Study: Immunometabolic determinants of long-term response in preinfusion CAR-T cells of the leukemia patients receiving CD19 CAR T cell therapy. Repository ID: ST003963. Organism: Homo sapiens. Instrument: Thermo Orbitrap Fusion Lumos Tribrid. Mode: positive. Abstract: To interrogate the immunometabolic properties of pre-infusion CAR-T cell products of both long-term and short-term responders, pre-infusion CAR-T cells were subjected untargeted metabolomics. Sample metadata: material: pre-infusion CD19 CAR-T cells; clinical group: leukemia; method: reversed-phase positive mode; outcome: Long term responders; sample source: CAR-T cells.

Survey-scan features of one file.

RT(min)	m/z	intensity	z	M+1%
8.08	630.5538	1.8e5	-	-
8.08	132.0807	1.7e5	-	-
8.09	330.3368	1.0e6	1	23
8.09	123.0552	8.0e5	-	-
8.09	538.1639	2.3e5	-	-
8.11	113.9635	9.7e5	-	-
8.12	325.1808	3.0e5	-	-
8.13	235.1329	3.4e5	-	-
8.13	295.1905	1.8e5	-	-
8.13	502.2936	1.7e5	-	-
8.13	339.3452	5.9e5	1	14
8.13	285.1881	3.0e5	-	-
8.13	197.1536	2.5e5	-	-
8.14	141.9586	7.3e5	-	-
8.14	110.0199	2.5e5	-	-
8.14	313.2375	1.9e5	-	-
8.15	111.0201	9.8e5	-	-
8.15	431.0683	1.9e5	-	-
8.16	124.0523	9.5e5	-	-
8.16	489.0715	2.0e5	-	-
8.17	628.1846	6.5e5	-	-
8.18	122.0964	1.5e6	-	-
8.19	139.9878	9.4e5	-	-
8.19	378.2124	2.9e5	-	-
8.19	383.1679	2.4e5	-	-
8.19	371.3270	1.8e5	-	-
8.20	124.0869	9.1e5	-	-
8.20	123.0552	8.4e5	-	-
8.21	118.0862	1.5e6	-	-
8.21	355.0701	8.6e5	1	26
8.21	154.9902	4.9e5	-	-
8.21	259.2088	2.7e5	-	-
8.21	307.1886	2.0e5	-	-
8.22	124.0523	9.4e5	-	-
8.22	113.9636	1.1e6	-	-
8.23	642.6661	3.4e5	-	-
8.23	172.1695	3.2e5	-	-
8.24	453.1677	1.0e6	1	33
8.24	402.3580	8.2e5	1	25
8.24	182.9853	7.0e5	-	-
